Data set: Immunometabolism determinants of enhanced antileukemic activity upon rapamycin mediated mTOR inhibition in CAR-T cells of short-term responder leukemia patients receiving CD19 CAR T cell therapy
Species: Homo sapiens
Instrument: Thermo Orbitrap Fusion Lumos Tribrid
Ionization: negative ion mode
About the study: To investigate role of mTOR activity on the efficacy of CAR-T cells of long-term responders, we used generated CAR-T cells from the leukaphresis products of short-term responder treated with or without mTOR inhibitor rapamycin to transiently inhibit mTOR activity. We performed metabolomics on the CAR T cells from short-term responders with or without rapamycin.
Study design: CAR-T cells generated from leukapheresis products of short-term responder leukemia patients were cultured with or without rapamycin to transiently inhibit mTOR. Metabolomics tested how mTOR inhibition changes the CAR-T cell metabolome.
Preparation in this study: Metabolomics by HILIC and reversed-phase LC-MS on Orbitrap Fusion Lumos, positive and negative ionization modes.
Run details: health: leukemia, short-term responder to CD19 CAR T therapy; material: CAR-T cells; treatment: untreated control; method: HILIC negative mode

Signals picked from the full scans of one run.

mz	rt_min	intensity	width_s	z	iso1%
70.3378	10.51	4.5e5	5	-	-
783.0267	10.51	2.6e5	5	-	-
142.8325	10.51	2.5e5	7	-	-
139.2359	10.51	2.4e5	5	-	-
171.0277	10.51	1.8e5	9	-	-
79.4495	10.51	1.3e5	6	-	-
280.9787	10.52	2.5e5	6	-	-
141.2472	10.52	2.2e5	6	-	-
319.0383	10.52	1.9e5	7	-	-
129.0058	10.52	1.8e5	7	-	-
401.0413	10.52	1.8e5	6	-	-
142.8349	10.52	1.5e5	6	-	-
232.9788	10.53	1.3e5	3	-	-
473.3307	10.54	1.3e5	14	-	-
232.9247	10.54	1.1e5	2	-	-
266.0816	10.55	4.2e5	5	-	-
780.0337	10.56	1.4e5	4	-	-
222.0553	10.56	6.4e4	2	-	-
290.0094	10.56	6.0e4	3	-	-
403.0006	10.56	5.3e4	7	-	-
616.0268	10.57	4.5e5	4	1	18
698.0295	10.57	2.6e5	4	-	-
125.0068	10.57	1.8e5	4	-	-
438.0047	10.57	5.2e4	4	-	-
435.0104	10.58	1.7e5	3	-	-
353.0073	10.58	1.2e5	3	-	-
221.1547	10.58	1.1e5	7	-	-
681.0201	10.58	9.9e4	2	-	-
272.9998	10.58	7.4e4	3	-	-
81.9532	10.58	7.0e4	3	-	-
160.9076	10.58	6.0e4	114	-	-
208.9849	10.59	3.4e5	5	-	-
128.0352	10.59	1.5e5	2	-	-
517.0139	10.59	1.3e5	3	-	-
191.9949	10.59	1.2e5	4	-	-
599.0172	10.59	9.3e4	2	-	-
352.2131	10.59	8.4e4	7	-	-
180.0377	10.59	6.4e4	6	-	-
278.9974	10.59	6.0e4	7	-	-
259.9820	10.59	5.8e4	2	-	-
320.9973	10.59	5.0e4	7	-	-
110.0247	10.60	1.7e5	3	-	-
201.0200	10.60	1.6e5	8	-	-
239.0597	10.60	1.2e5	8	-	-
245.9836	10.60	4.9e4	5	-	-
313.0785	10.60	4.7e4	8	-	-
94.9807	10.61	2.5e5	7	-	-
76.9700	10.61	7.2e4	8	-	-
137.0278	10.61	5.9e4	7	-	-
147.9465	10.62	8.1e4	8	-	-
235.1215	10.62	7.9e4	7	-	-
117.0014	10.62	4.8e4	5	-	-
109.0408	10.62	4.8e4	7	-	-
292.1919	10.62	4.1e4	6	-	-
143.9912	10.63	4.5e5	7	-	-
141.0110	10.63	4.0e5	4	-	-
75.0088	10.63	3.1e5	6	-	-
194.9887	10.63	2.8e5	8	-	-
222.0303	10.63	2.2e5	5	-	-
115.0401	10.63	1.6e5	4	-	-
303.0339	10.63	1.6e5	5	-	-
191.0674	10.63	1.4e5	5	-	-
120.0167	10.63	1.0e5	8	-	-
88.0040	10.63	9.8e4	8	-	-
165.0408	10.63	8.5e4	8	-	-
281.0517	10.63	5.2e4	5	-	-
86.0248	10.63	5.1e4	6	-	-
251.0885	10.63	4.7e4	4	-	-
154.0985	10.63	4.1e4	5	-	-
323.0445	10.64	4.8e5	4	1	15
110.0248	10.64	2.8e5	4	-	-
280.9974	10.64	2.4e5	5	1	17
178.9838	10.64	8.5e4	7	-	-
228.0488	10.64	8.3e4	5	-	-
170.0072	10.64	7.8e4	8	-	-
264.9916	10.64	7.5e4	8	-	-
334.0136	10.64	6.2e4	4	-	-
83.0251	10.64	5.6e4	8	-	-
137.0360	10.64	5.5e4	5	-	-
211.0757	10.64	5.5e4	7	-	-
114.9206	10.64	4.7e4	11	-	-
416.0167	10.64	4.7e4	4	-	-
498.0199	10.64	4.2e4	4	-	-
146.0457	10.65	3.1e5	5	-	-
173.0567	10.65	2.8e5	5	1	7
156.9909	10.65	1.7e5	103	-	-
129.0193	10.65	1.2e5	9	-	-
425.0583	10.65	5.4e4	4	-	-
129.9758	10.65	5.2e4	5	-	-
134.0474	10.65	4.4e4	5	-	-
196.9943	10.66	5.2e5	9	-	-
172.9579	10.66	4.6e5	5	-	-
158.9391	10.66	1.6e5	8	-	-
232.9247	10.66	1.3e5	5	-	-
256.9610	10.66	8.5e4	4	-	-
116.9286	10.66	7.5e4	8	-	-
198.0384	10.66	4.8e4	3	-	-
173.9574	10.66	4.5e4	4	-	-
198.9909	10.66	4.2e4	6	-	-
85.0044	10.67	3.6e5	4	-	-
146.9659	10.67	3.3e5	4	-	-
471.0385	10.67	3.1e5	3	1	14
553.0420	10.67	2.2e5	2	1	18
116.0354	10.67	1.8e5	5	-	-
635.0451	10.67	1.4e5	2	-	-
98.0248	10.67	9.7e4	10	-	-
117.0194	10.67	9.5e4	7	-	-
154.9474	10.67	8.9e4	4	-	-
72.9931	10.67	7.9e4	5	-	-
96.9763	10.67	7.8e4	8	-	-
93.0095	10.67	5.6e4	4	-	-
102.0197	10.67	4.8e4	6	-	-
209.0334	10.67	4.8e4	4	-	-
210.0384	10.68	3.8e5	7	-	-
213.0129	10.68	2.5e5	2	-	-
211.0138	10.68	4.2e4	7	-	-
143.0262	10.69	2.7e5	7	-	-
125.8997	10.69	5.1e4	6	-	-
257.0193	10.70	7.0e4	4	-	-
73.0295	10.71	5.2e5	25	-	-
119.0323	10.71	4.5e5	4	-	-
409.1120	10.71	3.6e5	3	1	14
76.0484	10.71	2.4e5	4	-	-
597.1106	10.71	2.2e5	4	1	15
619.0921	10.71	2.1e5	4	1	18
431.0939	10.71	1.8e5	3	1	9
460.0668	10.71	1.8e5	4	1	18
416.1030	10.71	1.6e5	3	-	-
308.0359	10.71	1.5e5	7	-	-
220.9697	10.71	1.1e5	3	-	-
159.0662	10.71	8.4e4	6	-	-
575.1281	10.71	7.8e4	3	-	-
648.0654	10.71	6.6e4	4	-	-
263.0655	10.71	6.1e4	4	-	-
438.0850	10.71	5.9e4	4	-	-
202.0413	10.71	5.8e4	4	-	-
122.4878	10.71	5.2e4	3	-	-
119.6259	10.71	4.9e4	4	-	-
241.0034	10.71	4.3e4	5	-	-
452.0698	10.71	4.2e4	4	-	-
475.0579	10.72	4.4e5	4	1	14
264.0718	10.72	3.0e5	4	-	-
294.0510	10.72	2.7e5	4	1	9
290.0038	10.72	2.5e5	4	-	-
118.0259	10.72	1.7e5	4	-	-
641.0745	10.72	1.2e5	4	-	-
261.0530	10.72	1.2e5	4	1	21
604.1013	10.72	8.2e4	3	-	-
626.0833	10.72	7.4e4	4	-	-
286.0538	10.72	6.9e4	4	-	-
325.0161	10.72	6.5e4	4	-	-
394.0196	10.72	5.2e4	4	-	-
98.9719	10.73	6.5e4	7	-	-
458.0575	10.73	4.5e4	6	-	-
391.0452	10.74	3.8e5	6	-	-
473.0482	10.74	2.4e5	4	1	25
376.0541	10.74	9.7e4	5	-	-
557.0612	10.74	9.6e4	5	1	27
279.0599	10.74	6.6e4	4	-	-
295.0098	10.74	4.7e4	3	-	-
639.0646	10.74	4.5e4	3	1	44
194.9058	10.74	4.4e4	5	-	-
213.0129	10.75	2.0e5	3	-	-
555.0516	10.75	1.5e5	3	1	23
637.0550	10.75	6.9e4	4	-	-
292.0415	10.75	5.5e4	7	-	-
302.0007	10.75	5.1e4	2	-	-
293.0170	10.75	4.6e4	7	-	-
374.0447	10.75	4.4e4	7	-	-
389.0358	10.76	4.8e5	4	1	14
124.0074	10.76	3.0e5	5	-	-
471.0386	10.76	2.8e5	3	1	15
237.0915	10.76	1.9e5	7	1	9
115.0401	10.76	1.6e5	7	-	-
553.0422	10.76	1.5e5	4	-	-
635.0455	10.76	6.7e4	3	-	-
141.0292	10.76	6.2e4	5	-	-
250.9816	10.76	4.4e4	5	-	-
75.0088	10.77	2.8e5	13	-	-
141.0110	10.77	2.1e5	20	-	-
72.9931	10.77	1.4e5	3	-	-
101.0244	10.77	1.2e5	6	-	-
159.0298	10.77	4.3e4	5	-	-
114.9363	10.77	4.1e4	14	-	-
221.0307	10.78	4.8e5	5	1	3
179.0382	10.78	4.5e5	6	1	6
141.0234	10.78	3.1e5	13	-	-
551.0329	10.78	2.6e5	5	-	-
388.0297	10.78	1.3e5	6	-	-
232.9789	10.78	1.2e5	5	-	-
470.0330	10.78	7.1e4	5	-	-
321.0739	10.78	5.7e4	4	-	-
198.9906	10.78	5.6e4	5	-	-
191.0674	10.78	5.2e4	4	-	-
85.0044	10.78	3.1e5	8	-	-
121.0297	10.78	1.5e5	5	-	-
197.9938	10.78	6.0e4	5	-	-
87.0088	10.79	4.3e5	5	1	4
154.9474	10.79	1.8e5	5	-	-
116.9725	10.79	1.3e5	5	-	-
